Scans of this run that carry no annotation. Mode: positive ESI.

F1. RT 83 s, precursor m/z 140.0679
**MAJOR** 80.945; 84.960; 97.968
**MODERATE** 98.953; 90.945; 83.929; 116.967; 128.937; 97.027; 92.053; 136.951; 132.977; 116.987; 103.997; 118.939; 119.965; 95.063; 79.948

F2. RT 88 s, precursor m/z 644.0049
**MAJOR** 644.010
**MODERATE** 445.371; 439.835
**MINOR** 90.979; 185.041; 504.825; 508.802; 444.717; 545.931; 394.963; 472.771; 565.003; 517.990; 562.025; 603.038; 602.034

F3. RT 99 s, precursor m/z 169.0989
**MAJOR** 84.960
**MODERATE** 88.953; 102.968; 142.987; 81.941
**MINOR** 116.931; 86.992; 116.963; 106.966; 128.936; 120.993; 133.941; 121.088; 102.946; 76.928; 141.914; 142.085

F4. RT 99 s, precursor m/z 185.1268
**MAJOR** 97.969
**MODERATE** 118.942; 141.960; 140.956; 113.963
**MINOR** 174.980; 101.950; 147.965; 156.957; 109.099; 159.966; 107.949; 132.927; 148.963; 126.971; 115.936; 117.976; 134.942

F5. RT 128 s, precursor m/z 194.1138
**MAJOR** 135.044; 107.050
**MINOR** 154.908; 162.919; 98.059; 118.921; 172.950; 136.930; 116.931; 118.040; 134.941; 146.977; 145.931; 109.939; 95.012; 116.949

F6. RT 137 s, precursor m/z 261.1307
**MAJOR** 261.132
**MODERATE** 113.947; 193.993; 165.101; 180.922; 102.036; 102.972; 235.931; 159.080; 249.938; 246.935
**MINOR** 136.077; 209.027; 244.939; 120.068; 174.875; 208.051; 160.923

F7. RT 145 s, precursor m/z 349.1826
**MAJOR** 349.187
**MODERATE** 140.068; 114.962
**MINOR** 96.047; 200.853; 279.974; 178.935; 225.039; 311.862; 247.933; 288.136; 194.906; 179.049; 100.973; 192.911; 327.863; 250.910; 254.988

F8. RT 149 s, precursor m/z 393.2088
**MAJOR** 393.209
**MODERATE** 314.955
**MINOR** 98.976; 140.070; 199.214; 290.870; 247.860; 268.978; 267.933; 312.907; 165.022; 311.165; 80.049; 297.933; 256.955; 109.103; 255.920; 195.102

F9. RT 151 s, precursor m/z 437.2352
**MAJOR** 437.238
**MODERATE** 99.989
**MINOR** 226.162; 381.906; 378.871; 252.139; 368.164; 292.089; 281.029; 288.915; 82.065; 168.987; 309.012; 239.159; 339.893; 225.016; 249.157; 325.989

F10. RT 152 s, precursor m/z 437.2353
**MAJOR** 437.233
**MODERATE** 84.083; 414.865; 129.104; 225.080; 316.877; 97.067; 198.963; 340.852; 377.067; 274.974; 115.959; 318.930; 373.333; 389.228
**MINOR** 276.905; 169.132; 304.960

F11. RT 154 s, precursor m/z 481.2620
**MAJOR** 481.265
**MODERATE** 318.381; 352.909; 206.929; 409.816; 205.141; 415.470; 295.118; 391.346
**MINOR** 244.953; 150.938; 174.904; 340.858; 302.895; 330.977; 344.894; 449.192; 84.964

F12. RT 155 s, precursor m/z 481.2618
**MAJOR** 481.262
**MODERATE** 84.080
**MINOR** 284.158; 352.897; 292.152; 347.025; 225.000; 231.091; 370.401; 318.800; 340.870; 222.960; 311.137; 176.018; 191.078; 170.974; 216.983; 298.117

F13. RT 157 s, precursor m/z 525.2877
**MAJOR** 525.291
**MODERATE** 357.053; 168.966; 348.043
**MINOR** 164.019; 266.116; 442.770; 403.049; 316.862; 249.094; 388.871; 150.930; 169.097; 499.891; 486.985; 382.880; 423.848; 324.085

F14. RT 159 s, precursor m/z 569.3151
**MAJOR** 569.319
**MODERATE** 130.068; 420.359; 214.920; 158.960; 414.099; 327.139; 567.177; 299.967; 354.934
**MINOR** 377.939; 413.018; 212.026; 404.962; 216.950; 494.864; 522.768; 418.877

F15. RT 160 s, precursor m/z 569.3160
**MAJOR** 569.312
**MODERATE** 455.241
**MINOR** 151.040; 355.215; 370.875; 83.039; 410.176; 240.867; 417.985; 155.081; 436.697; 311.011; 368.217; 293.903; 333.119; 223.146; 354.830; 497.233

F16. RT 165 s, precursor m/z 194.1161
**MAJOR** 135.045; 107.049
**MODERATE** 136.047; 194.118
**MINOR** 177.914; 131.952; 139.038; 108.051; 109.077; 98.978; 125.094; 107.086; 110.867; 132.958; 174.977; 178.933

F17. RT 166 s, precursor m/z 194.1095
**MAJOR** 135.044; 107.048
**MODERATE** 84.960; 136.047; 108.056
**MINOR** 141.937; 114.054; 92.902; 106.886; 76.927; 128.938; 152.956; 77.041; 134.942

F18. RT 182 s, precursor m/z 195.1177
**MAJOR** 107.050; 135.044
**MINOR** 108.053; 152.135; 183.034; 141.918; 98.987; 174.875; 84.936; 195.120; 131.973; 154.938; 136.043; 193.127

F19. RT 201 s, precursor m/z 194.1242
**MAJOR** 135.044; 107.049
**MODERATE** 136.047; 102.949
**MINOR** 152.977; 157.017; 125.985; 77.038; 135.094; 170.945; 124.008; 120.079; 149.934; 168.952; 84.961; 137.055; 134.937; 123.079

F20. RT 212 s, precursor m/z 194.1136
**MAJOR** 135.044; 107.049
**MODERATE** 84.959
**MINOR** 91.053; 150.899; 183.029; 114.916; 104.965; 160.922; 180.009; 77.039; 152.951; 151.110; 171.047; 164.099; 136.048; 147.069; 108.052

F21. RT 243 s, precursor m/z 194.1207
**MAJOR** 135.044; 107.049
**MODERATE** 136.045; 194.119; 98.060; 117.997; 152.885
**MINOR** 83.926; 84.941; 168.946; 104.910; 185.011; 112.966

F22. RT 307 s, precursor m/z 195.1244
**MAJOR** 107.049; 135.044
**MODERATE** 98.060; 109.055; 136.048
**MINOR** 109.104; 108.058; 116.003; 138.968; 79.052; 143.973; 110.006; 91.054; 98.983; 137.053

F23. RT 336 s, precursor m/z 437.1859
**MAJOR** 350.962; 164.922; 230.887; 236.114; 304.125; 168.932; 275.058; 362.903; 123.072; 301.083; 235.149; 292.989; 162.932; 212.994; 295.014; 212.900; 232.911; 395.278

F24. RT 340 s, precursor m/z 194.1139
**MAJOR** 135.044; 107.049
**MODERATE** 108.053
**MINOR** 118.942; 119.088; 136.048; 95.057; 115.999; 149.107; 79.019; 124.947; 114.994; 184.926; 126.879; 134.899

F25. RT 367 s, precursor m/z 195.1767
**MAJOR** 135.045; 107.048
**MODERATE** 136.049
**MINOR** 96.091; 177.110; 91.052; 108.905; 98.058; 124.086; 152.084; 193.177; 148.114

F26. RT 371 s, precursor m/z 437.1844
**MAJOR** 128.957; 236.928
**MODERATE** 328.227; 163.077; 122.102; 162.995; 330.801; 365.197; 175.966; 225.063; 247.238; 292.872; 210.942; 140.071; 419.184; 435.272; 147.004; 435.391

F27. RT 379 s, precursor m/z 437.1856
**MAJOR** 435.275; 156.987; 175.027; 142.963; 278.142; 235.129; 128.954; 164.914; 176.970; 418.996; 359.289; 390.304; 198.959; 90.978; 159.077; 232.915; 391.202
**MODERATE** 366.988

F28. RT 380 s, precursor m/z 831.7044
**MAJOR** 184.073
**MODERATE** 352.921; 226.952; 488.877; 216.918; 241.114; 648.615; 216.940
**MINOR** 331.907; 628.792; 252.912; 437.204; 90.973; 356.880; 420.892; 691.642; 550.869; 552.886

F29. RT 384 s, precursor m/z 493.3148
**MAJOR** 493.313
**MINOR** 295.160; 90.976; 91.978; 482.762; 308.856; 355.135; 186.087; 226.945; 284.291; 234.920; 320.188; 112.046; 447.208; 156.078; 288.146; 107.969; 278.174

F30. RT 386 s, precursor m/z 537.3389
**MAJOR** 537.346; 200.955
**MODERATE** 395.190; 165.132
**MINOR** 340.144; 465.243; 232.902; 215.109; 127.038; 257.124; 128.955; 289.188; 292.760; 312.134; 467.321; 132.989; 195.005; 333.067

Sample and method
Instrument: maXis
Study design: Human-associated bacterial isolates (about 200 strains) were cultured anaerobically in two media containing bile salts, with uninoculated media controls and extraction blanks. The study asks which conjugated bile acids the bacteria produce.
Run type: blank
Method: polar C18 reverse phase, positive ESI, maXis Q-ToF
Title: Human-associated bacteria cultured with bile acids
